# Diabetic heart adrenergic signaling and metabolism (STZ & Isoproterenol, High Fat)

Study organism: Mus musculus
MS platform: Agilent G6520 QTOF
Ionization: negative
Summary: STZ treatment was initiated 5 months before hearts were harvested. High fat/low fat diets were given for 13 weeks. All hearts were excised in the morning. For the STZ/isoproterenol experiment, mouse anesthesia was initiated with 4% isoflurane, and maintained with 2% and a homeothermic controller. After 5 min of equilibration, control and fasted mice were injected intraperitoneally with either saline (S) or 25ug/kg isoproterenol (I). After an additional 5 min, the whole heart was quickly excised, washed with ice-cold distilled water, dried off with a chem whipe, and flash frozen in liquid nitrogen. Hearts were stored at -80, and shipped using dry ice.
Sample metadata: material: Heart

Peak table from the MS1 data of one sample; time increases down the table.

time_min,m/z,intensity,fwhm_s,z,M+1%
8.12,198.943,9.2e2,58,-,-
8.12,332.253,8.0e2,61,-,-
8.12,138.932,7.1e2,13,-,-
8.12,134.960,6.7e2,8,-,-
8.14,407.134,8.1e2,15,-,-
8.15,198.940,9.1e2,7,-,-
8.15,171.126,6.9e2,31,-,-
8.17,291.086,8.4e2,21,-,-
8.17,202.042,7.7e2,59,-,-
8.19,389.289,1.2e3,83,-,-
8.19,265.012,8.4e2,68,-,-
8.19,290.046,7.8e2,57,-,-
8.19,180.980,6.7e2,19,-,-
8.20,256.223,7.0e2,9,-,-
8.22,234.983,8.5e2,10,-,-
8.24,465.111,1.1e3,20,-,-
8.24,192.057,8.6e2,65,-,-
8.24,265.128,6.7e2,9,-,-
8.25,199.793,9.6e2,76,-,-
8.25,180.916,6.6e2,22,-,-
8.27,234.907,6.7e2,19,-,-
8.29,152.929,9.3e2,208,-,-
8.29,227.188,7.0e2,25,-,-
8.32,284.250,7.6e2,13,-,-
8.33,326.017,6.8e2,31,-,-
8.37,174.942,8.0e2,47,-,-
8.37,120.027,6.7e2,24,-,-
8.37,172.818,6.4e2,26,-,-
8.37,430.958,6.4e2,27,-,-
8.40,330.901,6.8e2,11,-,-
8.40,521.083,6.7e2,83,-,-
8.40,248.030,6.4e2,25,-,-
8.42,233.909,7.0e2,19,-,-
8.43,380.952,7.6e2,10,-,-
8.43,261.040,7.4e2,32,-,-
8.45,290.053,6.7e2,16,-,-
8.47,198.881,9.0e2,29,-,-
8.47,265.132,7.2e2,28,-,-
8.47,276.038,6.4e2,9,-,-
8.48,444.113,9.6e2,22,-,-
8.48,1009.962,6.9e2,75,-,-
8.50,465.122,1.0e3,10,-,-
8.50,209.053,8.2e2,21,-,-
8.52,98.944,8.7e2,52,-,-
8.52,176.892,7.4e2,13,-,-
8.53,312.890,8.3e2,47,-,-
8.55,177.031,1.2e3,7,-,-
8.57,230.903,9.2e2,114,-,-
8.58,248.031,7.9e2,11,-,-
8.58,380.956,7.4e2,50,-,-
8.60,261.107,6.7e2,8,-,-
8.62,195.892,7.9e2,11,-,-
8.62,407.138,7.7e2,44,-,-
8.65,177.027,1.1e3,6,-,-
8.65,272.866,8.3e2,74,-,-
8.67,193.042,1.1e3,22,-,-
8.68,265.011,7.4e2,23,-,-
8.68,262.991,7.2e2,18,-,-
8.72,329.269,7.0e2,27,-,-
8.72,230.973,6.4e2,10,-,-
8.73,209.055,7.4e2,36,-,-
8.75,176.890,7.6e2,9,-,-
8.80,600.206,7.1e2,25,-,-
8.82,332.251,7.5e2,40,-,-
8.82,169.822,6.9e2,65,-,-
8.83,120.028,9.9e2,60,-,-
8.87,347.073,7.4e2,17,-,-
8.87,256.220,6.7e2,21,-,-
8.90,195.897,7.1e2,10,-,-
8.92,195.893,1.0e3,49,-,-
8.96,192.058,7.5e2,6,-,-
8.96,180.981,7.4e2,5,-,-
8.98,230.971,6.8e2,14,-,-
9.01,392.273,1.1e3,27,-,-
9.01,234.983,8.0e2,12,-,-
9.01,329.075,7.5e2,27,-,-
9.03,248.031,8.7e2,39,-,-
9.03,291.075,6.5e2,8,-,-
9.03,256.835,6.5e2,35,-,-
9.05,347.068,1.0e3,19,-,-
9.05,138.931,8.4e2,30,-,-
9.05,388.113,6.7e2,13,-,-
9.06,198.943,8.2e2,23,-,-
9.06,487.253,7.4e2,23,-,-
9.06,130.984,7.0e2,85,-,-
9.08,198.880,8.6e2,34,-,-
9.10,193.043,1.0e3,51,-,-
9.13,177.029,1.2e3,47,-,-
9.13,288.892,8.9e2,29,-,-
9.13,316.047,6.8e2,29,-,-
9.15,134.963,8.6e2,10,-,-
9.15,233.911,7.3e2,31,-,-
9.15,227.186,6.7e2,12,-,-
9.16,465.114,1.1e3,22,-,-
9.18,162.827,1.0e3,95,-,-
9.18,276.032,9.5e2,16,-,-
9.18,200.876,6.8e2,50,-,-
9.18,290.047,6.5e2,27,-,-
9.20,326.018,8.5e2,7,-,-
9.20,265.012,6.7e2,13,-,-
